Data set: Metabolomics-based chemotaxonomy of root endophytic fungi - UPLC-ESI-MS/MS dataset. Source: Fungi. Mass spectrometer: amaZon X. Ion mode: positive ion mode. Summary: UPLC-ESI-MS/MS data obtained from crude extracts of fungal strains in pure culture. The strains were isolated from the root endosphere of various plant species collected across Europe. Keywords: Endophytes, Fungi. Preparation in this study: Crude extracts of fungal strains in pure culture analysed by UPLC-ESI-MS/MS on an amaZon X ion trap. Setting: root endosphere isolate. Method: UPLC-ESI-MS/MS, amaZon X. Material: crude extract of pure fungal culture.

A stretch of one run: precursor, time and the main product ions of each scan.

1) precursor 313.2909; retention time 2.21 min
295.282(0.62) | 293.240(0.25)
275.240(0.28) | 236.236(0.08)
219.053(0.54) | 193.146(0.18)
165.048(0.07) | 136.988(0.24)
123.067(1.00)

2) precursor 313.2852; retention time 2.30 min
304.048(0.08) | 297.897(0.42)
296.236(0.08) | 294.847(0.27)
268.208(0.16) | 258.178(1.00)
257.278(0.72) | 187.084(0.21)
179.145(0.62) | 172.084(0.52)
165.210(0.38) | 151.053(0.70)
125.053(0.35) | 109.084(0.70)

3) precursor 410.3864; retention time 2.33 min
393.302(0.28) | 372.959(0.21)
369.022(0.21) | 366.180(0.17)
362.209(0.14) | 348.900(0.31)
335.326(0.22) | 319.053(0.29)
289.019(0.31) | 285.961(0.20)
283.132(1.00) | 259.287(0.21)
213.084(0.13) | 190.996(0.33)
190.084(0.81) | 162.113(0.36)
149.063(0.20) | 134.116(0.24)

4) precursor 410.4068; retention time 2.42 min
403.952(0.16) | 393.272(0.14)
388.157(0.36) | 386.084(0.10)
374.679(0.16) | 366.170(0.12)
329.118(0.25) | 318.054(0.11)
311.084(0.16) | 284.304(0.15)
283.158(1.00) | 274.990(0.12)
269.241(0.13) | 267.990(0.15)
238.991(0.13) | 213.179(0.17)
189.985(0.47) | 162.048(0.46)

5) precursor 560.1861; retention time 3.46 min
541.959(0.31) | 540.784(0.35)
527.176(0.29) | 516.117(0.17)
515.274(0.23) | 514.180(0.28)
499.460(0.40) | 495.553(0.44)
490.556(0.21) | 452.803(0.24)
450.228(0.19) | 429.272(0.21)
403.147(0.17) | 361.991(0.21)
343.991(0.30) | 308.990(0.23)
244.115(0.26) | 217.025(1.00)

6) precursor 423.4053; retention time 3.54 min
405.284(0.73) | 401.429(0.43)
400.960(0.43) | 391.116(0.45)
388.960(0.43) | 385.897(0.41)
384.931(1.00) | 377.084(0.91)
364.148(0.43) | 351.178(0.48)
348.009(0.40) | 339.866(0.55)
331.185(0.66) | 307.084(0.49)
231.929(0.42) | 222.991(0.62)
203.147(0.55) | 185.147(0.44)

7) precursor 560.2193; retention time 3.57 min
544.174(0.40) | 542.128(0.35)
540.611(0.27) | 538.647(0.43)
530.991(0.17) | 526.772(0.29)
526.241(0.17) | 524.991(0.41)
515.960(0.34) | 515.303(0.28)
499.148(0.33) | 457.058(0.17)
450.772(0.21) | 398.115(0.18)
334.241(0.16) | 230.961(0.18)
217.995(0.18) | 217.061(1.00)

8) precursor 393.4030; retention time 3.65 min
376.125(0.27) | 375.073(0.44)
374.397(0.10) | 362.172(0.07)
361.071(0.20) | 357.991(0.08)
348.085(0.06) | 342.975(0.06)
301.027(0.35) | 300.066(1.00)
281.209(0.06) | 268.089(0.10)
267.178(0.12) | 254.897(0.06)
227.147(0.05) | 217.027(0.20)
216.073(0.56) | 209.240(0.05)

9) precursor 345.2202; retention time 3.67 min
327.098(0.11) | 314.088(0.10)
313.056(1.00) | 169.100(0.13)

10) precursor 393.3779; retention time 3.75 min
376.288(0.64) | 375.865(0.56)
375.056(0.50) | 374.159(0.79)
364.992(0.91) | 362.147(0.71)
357.116(0.43) | 350.149(0.76)
349.131(0.60) | 345.116(0.66)
313.084(0.38) | 300.010(1.00)
264.054(0.45) | 229.991(0.51)
215.986(0.42) | 211.209(0.69)
170.084(0.67) | 166.053(0.38)

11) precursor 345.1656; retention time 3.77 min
327.274(0.10) | 327.079(0.07)
317.307(0.05) | 314.060(0.16)
313.045(1.00) | 311.053(0.08)
310.115(0.06) | 307.071(0.13)
302.115(0.05) | 299.146(0.06)
285.188(0.12) | 283.741(0.04)
236.023(0.05) | 201.017(0.23)
198.147(0.06) | 196.970(0.09)
196.142(0.08) | 177.084(0.06)

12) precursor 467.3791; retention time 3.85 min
451.197(0.65) | 450.054(0.75)
449.492(0.49) | 449.096(0.37)
448.095(0.32) | 441.335(0.41)
439.366(0.46) | 437.048(0.40)
421.131(0.61) | 415.991(0.35)
405.113(0.52) | 383.210(0.34)
348.401(0.44) | 348.085(0.38)
332.117(1.00) | 328.151(0.30)
257.118(0.38) | 218.897(0.44)

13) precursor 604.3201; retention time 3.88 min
507.128(0.05) | 490.169(0.17)
489.159(1.00) | 461.213(0.20)
360.199(0.07) | 326.200(0.07)

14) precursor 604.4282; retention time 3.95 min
586.191(0.05) | 491.060(0.05)
490.104(0.32) | 489.167(1.00)
461.194(0.18) | 360.142(0.09)
326.103(0.07) | 233.020(0.04)
227.008(0.06) | 197.043(0.08)

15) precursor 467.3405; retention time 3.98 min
451.115(0.50) | 450.146(0.46)
449.048(1.00) | 445.740(0.41)
433.116(0.39) | 425.053(0.31)
424.022(0.33) | 423.122(0.69)
422.182(0.44) | 407.928(0.28)
403.022(0.39) | 398.339(0.45)
395.178(0.36) | 336.991(0.31)
311.303(0.26) | 295.865(0.26)
235.963(0.91) | 233.022(0.29)

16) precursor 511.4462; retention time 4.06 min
497.993(0.19) | 495.088(0.31)
493.117(0.90) | 492.008(0.45)
489.835(0.17) | 476.219(0.17)
468.363(0.19) | 467.204(1.00)
455.210(0.22) | 423.166(0.49)
412.772(0.20) | 405.126(0.20)
375.147(0.22) | 365.178(0.27)
317.150(0.25) | 312.162(0.54)
287.116(0.20) | 248.210(0.23)

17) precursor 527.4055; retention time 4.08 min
512.897(0.51) | 510.971(0.43)
510.108(0.64) | 509.142(1.00)
508.018(0.56) | 500.334(0.40)
499.004(0.39) | 498.148(0.44)
492.211(0.38) | 489.989(0.39)
483.148(0.96) | 466.210(0.47)
465.100(0.48) | 464.115(0.38)
433.963(0.36) | 412.084(0.37)
386.991(0.61) | 381.203(0.39)

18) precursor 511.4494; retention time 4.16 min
494.079(0.68) | 493.121(0.47)
492.270(0.51) | 478.053(0.42)
475.042(0.61) | 468.178(0.64)
467.023(0.58) | 453.083(0.55)
444.116(0.41) | 429.897(0.52)
399.022(0.55) | 389.147(0.56)
349.054(0.56) | 330.928(0.45)
318.084(0.43) | 312.139(1.00)
284.991(0.86) | 213.113(0.71)

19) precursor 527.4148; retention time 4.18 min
512.139(0.40) | 511.262(0.46)
510.350(0.36) | 510.102(0.70)
509.117(0.58) | 504.741(0.58)
491.315(0.30) | 468.241(0.49)
462.180(0.30) | 445.198(0.38)
441.303(0.38) | 436.914(1.00)
414.835(0.71) | 413.210(0.52)
332.961(0.51) | 306.179(0.31)
284.835(0.82) | 272.991(0.30)

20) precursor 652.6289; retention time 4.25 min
441.207(0.25) | 440.185(1.00)
409.223(0.14) | 245.065(0.10)
244.083(0.85) | 227.072(0.05)

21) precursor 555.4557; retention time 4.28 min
537.206(0.81) | 537.034(0.76)
522.366(0.75) | 512.277(0.59)
511.219(0.88) | 511.026(0.80)
491.135(0.56) | 489.147(0.54)
449.197(0.54) | 425.209(1.00)
392.121(0.46) | 373.992(0.52)
370.991(0.47) | 350.178(0.63)
339.094(0.46) | 305.241(0.44)
301.923(0.50) | 230.095(0.50)

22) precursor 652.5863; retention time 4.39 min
639.366(0.07) | 635.424(0.08)
634.159(0.08) | 621.367(0.07)
616.118(0.11) | 615.121(0.23)
601.149(0.07) | 561.929(0.11)
442.208(0.06) | 441.198(0.33)
440.209(0.86) | 427.198(0.20)
409.277(0.12) | 408.897(0.08)
406.997(0.08) | 365.226(0.07)
245.034(0.19) | 244.048(1.00)

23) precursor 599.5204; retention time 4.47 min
581.209(0.38) | 580.094(0.24)
571.771(0.23) | 563.068(0.47)
562.148(0.28) | 556.131(0.28)
555.302(1.00) | 554.133(0.33)
553.045(0.25) | 543.009(0.28)
541.084(0.20) | 533.959(0.30)
500.139(0.27) | 458.304(0.39)
449.058(0.24) | 420.084(0.20)
391.145(0.40) | 254.022(0.24)

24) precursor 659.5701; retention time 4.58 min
652.835(0.07) | 646.460(0.07)
643.024(0.07) | 641.992(0.22)
641.224(0.12) | 635.491(0.09)
628.889(0.07) | 621.897(0.09)
619.203(0.08) | 615.241(0.08)
600.219(0.08) | 491.283(0.10)
490.120(0.21) | 489.128(1.00)
415.241(0.24) | 387.105(0.12)
246.011(0.09) | 245.044(0.37)

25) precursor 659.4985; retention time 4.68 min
641.741(0.17) | 641.264(0.11)
641.029(0.11) | 640.414(0.12)
640.044(0.22) | 624.025(0.20)
622.919(0.12) | 622.200(0.10)
598.044(0.17) | 492.139(0.15)
491.159(0.15) | 490.092(0.33)
489.196(1.00) | 429.022(0.10)
406.866(0.11) | 314.085(0.17)
245.113(0.19) | 240.866(0.13)

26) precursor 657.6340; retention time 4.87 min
641.060(0.20) | 640.139(0.30)
639.109(1.00) | 638.255(0.17)
627.181(0.10) | 626.835(0.09)
623.101(0.09) | 621.129(0.15)
596.298(0.09) | 595.186(0.14)
593.027(0.14) | 578.618(0.10)
544.200(0.17) | 523.867(0.22)
489.242(0.24) | 478.366(0.14)
468.053(0.11) | 352.094(0.12)

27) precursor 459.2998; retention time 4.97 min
443.257(1.00) | 442.321(0.56)
441.251(0.55) | 440.047(0.53)
431.116(0.29) | 430.302(0.31)
429.178(0.45) | 418.147(0.29)
417.108(0.29) | 415.202(0.41)
397.306(0.33) | 359.137(0.35)
339.064(0.43) | 321.192(0.41)
316.199(0.50) | 315.741(0.45)
221.026(0.33) | 167.022(0.34)

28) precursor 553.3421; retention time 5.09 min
536.973(0.09) | 536.096(0.10)
535.203(0.20) | 534.898(0.24)
534.173(0.16) | 519.130(0.16)
507.232(0.13) | 495.679(0.10)
495.241(0.10) | 490.105(0.10)
439.181(0.15) | 436.095(0.10)
419.992(0.17) | 409.431(0.10)
327.226(0.16) | 326.161(1.00)
244.135(0.12) | 214.080(0.12)

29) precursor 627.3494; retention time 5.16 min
610.005(0.07) | 609.207(0.07)
608.048(0.06) | 595.954(0.05)
592.213(0.09) | 591.058(0.05)
565.116(0.05) | 562.929(0.05)
530.291(0.05) | 450.094(0.05)
399.138(0.06) | 384.170(0.13)
383.172(1.00) | 360.174(0.07)
291.100(0.06) | 286.134(0.09)
252.117(0.06) | 229.073(0.15)

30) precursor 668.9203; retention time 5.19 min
652.195(0.73) | 650.333(0.57)
649.159(0.50) | 633.920(0.53)
629.894(0.58) | 620.303(0.82)
611.834(0.52) | 610.269(1.00)
588.084(0.52) | 532.303(0.54)
528.022(0.86) | 492.019(0.69)
441.167(0.62) | 440.152(0.81)
425.236(0.75) | 395.053(0.54)
373.095(0.67) | 371.241(0.55)

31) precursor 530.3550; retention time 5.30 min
513.315(0.10) | 512.224(0.12)
496.095(0.04) | 440.109(0.05)
399.130(0.07) | 377.178(0.11)
376.185(0.45) | 303.047(0.05)
302.093(0.23) | 244.996(0.08)
230.163(0.07) | 229.119(1.00)

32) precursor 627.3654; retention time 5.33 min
611.038(0.28) | 610.257(0.23)
609.032(0.22) | 591.316(0.27)
587.836(0.24) | 582.128(0.20)
581.056(0.24) | 580.159(0.31)
569.258(0.34) | 567.277(0.22)
564.241(0.26) | 563.133(0.27)
474.991(0.22) | 448.106(0.20)
383.199(1.00) | 362.076(0.23)
269.084(0.19) | 229.073(0.38)

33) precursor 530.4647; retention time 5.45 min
520.149(0.44) | 514.229(0.39)
513.933(0.62) | 513.142(0.90)
512.289(0.42) | 511.255(0.63)
504.102(0.41) | 495.264(0.40)
485.078(0.38) | 469.352(0.36)
468.066(0.38) | 464.334(0.37)
424.241(0.30) | 376.023(0.44)
302.105(0.32) | 294.085(0.57)
229.158(1.00) | 223.135(0.70)

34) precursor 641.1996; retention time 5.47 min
625.292(0.05) | 624.104(0.42)
623.141(1.00) | 622.319(0.06)
504.051(0.07) | 489.081(0.10)
488.070(0.13) | 487.088(0.05)
486.080(0.12)

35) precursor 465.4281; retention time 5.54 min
449.245(0.05) | 448.196(0.10)
447.218(0.16) | 422.262(0.09)
421.272(0.16) | 405.166(0.07)
404.216(0.27) | 403.211(1.00)
347.129(0.25) | 303.139(0.07)
285.132(0.18)

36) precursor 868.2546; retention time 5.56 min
866.436(0.12) | 851.418(0.23)
850.384(0.14) | 848.090(0.09)
832.117(0.09) | 830.085(0.12)
821.101(0.06) | 804.200(0.10)
724.450(0.06) | 723.403(0.36)
722.365(1.00) | 721.335(0.10)
577.254(0.09) | 414.306(0.21)
412.369(0.07) | 396.309(0.07)
394.228(0.07) | 378.295(0.33)

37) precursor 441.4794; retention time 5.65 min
425.260(1.00) | 424.168(0.28)
423.241(0.80) | 422.286(0.71)
407.146(0.26) | 405.119(0.15)
395.147(0.17) | 379.241(0.16)
343.185(0.23) | 288.968(0.21)
287.040(0.38) | 286.138(0.14)
285.068(0.33) | 280.129(0.27)
279.131(0.15) | 273.045(0.22)
204.988(0.17) | 202.973(0.28)

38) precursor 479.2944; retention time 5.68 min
466.991(0.05) | 462.223(0.04)
461.100(0.20) | 460.143(0.56)
443.210(0.04) | 420.124(0.05)
363.161(0.11) | 362.096(0.31)
361.093(1.00) | 360.132(0.18)
359.093(0.13) | 346.144(0.09)
345.123(0.69) | 344.094(0.08)
343.107(0.09) | 342.109(0.15)
251.048(0.22)

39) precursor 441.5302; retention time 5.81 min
425.235(0.60) | 424.234(0.47)
423.237(1.00) | 422.192(0.26)
411.215(0.17) | 407.193(0.32)
405.223(0.47) | 395.146(0.16)
380.218(0.13) | 339.291(0.15)
327.245(0.15) | 299.079(0.13)
287.973(0.15) | 287.025(0.66)
285.088(0.22) | 283.080(0.14)
281.167(0.25) | 203.039(0.14)

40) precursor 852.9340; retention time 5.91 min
708.360(0.11) | 707.351(0.33)
706.397(1.00) | 399.345(0.09)
398.305(0.21)

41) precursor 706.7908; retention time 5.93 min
562.377(0.06) | 562.170(0.05)
561.306(0.43) | 560.344(1.00)
399.307(0.12) | 398.285(0.49)
381.242(0.04)

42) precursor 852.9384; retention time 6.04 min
850.505(0.06) | 708.337(0.08)
707.382(0.53) | 706.447(1.00)
398.351(0.21)

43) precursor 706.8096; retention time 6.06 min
562.370(0.09) | 561.343(0.37)
560.346(1.00) | 399.277(0.08)
398.314(0.50) | 381.275(0.04)
380.296(0.06)

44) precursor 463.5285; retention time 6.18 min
447.147(0.06) | 446.281(0.05)
445.186(0.10) | 419.194(0.08)
402.160(0.05) | 401.162(0.15)
347.150(0.13) | 346.157(0.27)
345.128(1.00) | 329.093(0.07)
301.141(0.18) | 283.173(0.05)

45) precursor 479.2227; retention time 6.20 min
462.147(0.18) | 461.233(0.18)
460.125(0.23) | 459.205(0.14)
436.117(0.12) | 435.166(0.12)
421.033(0.13) | 417.163(0.19)
363.158(0.11) | 362.081(0.15)
361.088(1.00) | 347.162(0.40)
346.091(0.20) | 345.114(0.51)
344.103(0.32) | 343.085(0.16)
338.991(0.11) | 258.039(0.13)

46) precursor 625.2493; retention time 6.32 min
609.185(0.14) | 608.149(0.35)
607.133(0.15) | 606.167(0.27)
564.198(0.10) | 489.118(0.28)
488.100(0.81) | 479.170(0.13)
462.112(0.15) | 461.033(0.23)
460.066(0.32) | 450.522(0.10)
445.115(0.43) | 444.075(1.00)
442.056(0.11) | 356.149(0.10)
325.063(0.13) | 179.960(0.10)

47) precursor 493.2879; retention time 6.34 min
477.123(0.73) | 476.115(0.54)
475.118(0.87) | 474.242(0.43)
458.071(0.38) | 457.150(0.50)
456.084(0.75) | 445.003(0.36)
437.133(0.41) | 433.155(0.36)
422.236(0.35) | 381.461(0.35)
376.141(0.50) | 375.115(1.00)
374.171(0.51) | 364.991(0.47)
361.139(0.64) | 285.053(0.39)

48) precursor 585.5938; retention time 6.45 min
527.256(0.06) | 526.230(0.30)
525.254(1.00) | 355.151(0.06)
353.184(0.13)

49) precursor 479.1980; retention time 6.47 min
461.161(0.06) | 460.230(0.11)
459.185(0.11) | 441.066(0.04)
399.232(0.06) | 380.242(0.13)
362.118(0.19) | 361.120(1.00)
359.022(0.06) | 345.093(0.06)
344.119(0.07) | 343.093(0.05)
266.966(0.04)

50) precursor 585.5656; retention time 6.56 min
527.247(0.09) | 526.219(0.36)
525.234(1.00) | 524.188(0.05)
439.249(0.05) | 355.121(0.04)
354.157(0.04) | 353.187(0.14)

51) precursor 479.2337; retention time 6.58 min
463.223(0.30) | 462.172(0.29)
461.177(0.59) | 460.058(0.33)
443.208(0.30) | 437.157(0.19)
435.185(0.27) | 424.451(0.26)
422.095(0.26) | 395.961(0.24)
387.143(0.19) | 363.181(0.42)
362.065(0.27) | 361.098(1.00)
349.830(0.19) | 346.055(0.35)
345.160(0.67) | 303.092(0.93)

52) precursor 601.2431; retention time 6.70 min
599.234(0.69) | 585.382(0.16)
583.174(0.27) | 582.216(0.17)
581.094(0.21) | 564.093(0.40)
563.124(0.30) | 559.058(0.11)
555.098(0.28) | 554.163(0.47)
544.053(0.09) | 543.215(0.22)
542.183(0.42) | 541.195(1.00)
539.182(0.09) | 532.336(0.09)
505.540(0.18) | 497.107(0.12)

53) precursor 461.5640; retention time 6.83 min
445.186(0.09) | 444.242(0.04)
443.193(0.08) | 425.240(0.05)
419.115(0.05) | 346.167(0.06)
345.117(1.00) | 344.077(0.10)
343.111(0.40) | 327.117(0.16)

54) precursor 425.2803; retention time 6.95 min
408.191(0.35) | 407.237(0.94)
406.140(0.34) | 405.173(0.10)
389.213(0.23) | 388.267(0.09)
379.143(0.11) | 367.161(0.21)
365.324(0.09) | 350.303(0.08)
318.057(0.12) | 305.858(0.08)
283.020(0.07) | 273.043(1.00)
254.072(0.13) | 237.060(0.12)
228.058(0.08) | 161.053(0.08)

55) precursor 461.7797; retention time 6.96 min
419.164(0.04) | 418.211(0.05)
417.188(0.25) | 345.111(1.00)
344.120(0.04) | 343.182(0.17)
328.145(0.04) | 327.114(0.17)
303.078(0.06)

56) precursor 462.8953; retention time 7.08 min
446.286(0.08) | 445.231(0.27)
443.243(0.06) | 425.217(0.09)
420.228(0.05) | 419.256(0.14)
418.094(0.10) | 417.183(0.19)
401.155(0.06) | 391.124(0.06)
347.116(0.09) | 346.113(0.15)
345.107(1.00) | 344.126(0.06)
343.130(0.40) | 327.053(0.10)
303.085(0.08) | 301.157(0.04)

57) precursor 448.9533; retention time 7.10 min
432.239(0.06) | 431.160(0.17)
429.193(0.09) | 406.211(0.06)
405.220(0.30) | 388.247(0.20)
387.211(1.00) | 385.197(0.09)
331.149(0.14) | 329.167(0.08)
303.121(0.08) | 285.162(0.06)
269.188(0.06)

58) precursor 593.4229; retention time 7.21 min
577.145(0.11) | 574.198(0.11)
525.125(0.12) | 524.272(0.06)
514.085(0.08) | 473.116(0.05)
462.144(0.05) | 458.188(0.31)
457.149(1.00) | 452.053(0.05)
451.522(0.06) | 421.148(0.05)
387.189(0.08) | 380.084(0.08)
349.212(0.06) | 337.099(0.06)
283.991(0.06) | 276.053(0.12)

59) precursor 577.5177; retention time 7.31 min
442.212(0.24) | 441.202(1.00)
440.211(0.11) | 439.268(0.05)

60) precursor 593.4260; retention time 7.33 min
578.281(0.17) | 577.128(0.73)
576.166(0.22) | 575.137(0.50)
574.373(0.21) | 574.132(0.23)
564.740(0.18) | 557.250(0.27)
548.423(0.17) | 521.284(0.20)
513.313(0.18) | 459.072(0.19)
457.181(1.00) | 456.211(0.21)
439.230(0.32) | 417.156(0.21)
353.110(0.23) | 317.092(0.41)

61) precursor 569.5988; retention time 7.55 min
511.198(0.05) | 510.257(0.31)
509.285(1.00) | 353.141(0.13)

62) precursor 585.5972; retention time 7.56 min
527.029(0.05) | 526.263(0.14)
525.238(1.00) | 524.280(0.10)
469.216(0.07) | 453.251(0.05)
441.095(0.04) | 432.986(0.05)
432.149(0.05) | 369.130(0.12)
353.131(0.04)

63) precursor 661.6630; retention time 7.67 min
527.245(0.05) | 526.237(0.37)
525.262(1.00) | 353.151(0.16)

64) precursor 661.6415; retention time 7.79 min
527.239(0.06) | 526.208(0.32)
525.265(1.00) | 509.226(0.10)
353.171(0.12)

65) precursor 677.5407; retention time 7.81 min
661.123(0.11) | 660.204(0.10)
659.913(0.12) | 659.214(0.25)
658.323(0.10) | 658.139(0.14)
645.135(0.10) | 641.976(0.10)
633.296(0.10) | 616.162(0.13)
558.203(0.20) | 549.293(0.12)
543.342(0.19) | 542.236(0.23)
541.192(1.00) | 540.164(0.16)
526.228(0.15) | 525.211(0.39)

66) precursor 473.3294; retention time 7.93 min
457.035(0.10) | 455.202(0.32)
454.214(0.15) | 437.181(0.09)
436.181(0.20) | 431.050(0.21)
430.110(0.28) | 429.204(0.19)
428.110(0.11) | 412.180(0.21)
411.185(0.34) | 387.097(0.31)
386.052(1.00) | 339.102(0.11)
329.166(0.27) | 314.189(0.08)
312.042(0.18) | 301.176(0.11)

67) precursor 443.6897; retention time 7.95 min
401.192(0.08) | 400.184(0.23)
399.198(1.00) | 327.131(0.12)
281.122(0.08)

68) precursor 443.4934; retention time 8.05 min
401.173(0.68) | 400.182(0.27)
399.196(1.00) | 327.130(0.15)
283.187(0.10)

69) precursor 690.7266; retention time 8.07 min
674.109(0.10) | 673.196(0.07)
673.036(0.28) | 672.073(1.00)
671.174(0.10) | 655.081(0.08)
654.065(0.18) | 644.367(0.04)
629.002(0.05) | 602.092(0.06)
576.411(0.04) | 554.243(0.13)
553.344(0.08) | 553.218(0.41)
444.084(0.06) | 440.158(0.05)
373.014(0.13)

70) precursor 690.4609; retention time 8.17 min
688.272(0.16) | 679.388(0.06)
674.222(0.07) | 673.244(0.13)
672.219(0.12) | 671.926(0.06)
671.354(0.26) | 670.274(0.16)
654.074(0.07) | 646.164(0.09)
644.219(0.14) | 643.242(0.30)
576.307(0.07) | 554.244(0.30)
553.262(1.00) | 547.216(0.11)
508.164(0.06) | 439.057(0.06)

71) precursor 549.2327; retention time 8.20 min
533.933(0.09) | 533.227(0.18)
531.209(0.23) | 530.173(0.10)
525.522(0.07) | 514.055(0.11)
505.214(0.22) | 504.554(0.07)
489.270(0.09) | 488.260(0.28)
487.206(1.00) | 438.164(0.10)
431.122(0.10) | 415.230(0.07)
405.215(0.14) | 388.239(0.08)
387.202(0.32) | 241.028(0.16)

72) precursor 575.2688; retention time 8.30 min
531.233(0.15) | 458.177(0.09)
457.180(0.33) | 450.209(0.05)
449.201(0.14) | 432.248(0.05)
431.209(0.29) | 413.188(0.06)
388.232(0.23) | 387.215(1.00)
313.135(0.08) | 269.168(0.09)

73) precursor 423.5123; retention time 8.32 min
407.256(0.18) | 406.488(0.08)
406.282(0.11) | 405.173(0.28)
404.238(0.10) | 387.045(0.15)
381.137(1.00) | 333.206(0.08)
323.057(0.06) | 306.193(0.11)
305.186(0.28) | 304.065(0.12)
303.169(0.12) | 297.270(0.08)
289.206(0.07) | 281.048(0.11)
259.154(0.19) | 243.004(0.07)

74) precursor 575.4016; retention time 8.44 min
559.219(0.15) | 558.325(1.00)
557.333(0.11) | 540.308(0.61)
531.185(0.30) | 530.219(0.24)
457.194(0.25) | 449.228(0.27)
431.236(0.15) | 397.282(0.22)
396.340(0.69) | 389.214(0.10)
388.234(0.10) | 387.247(0.58)
386.217(0.16) | 385.206(0.14)
379.324(0.14) | 378.297(0.35)
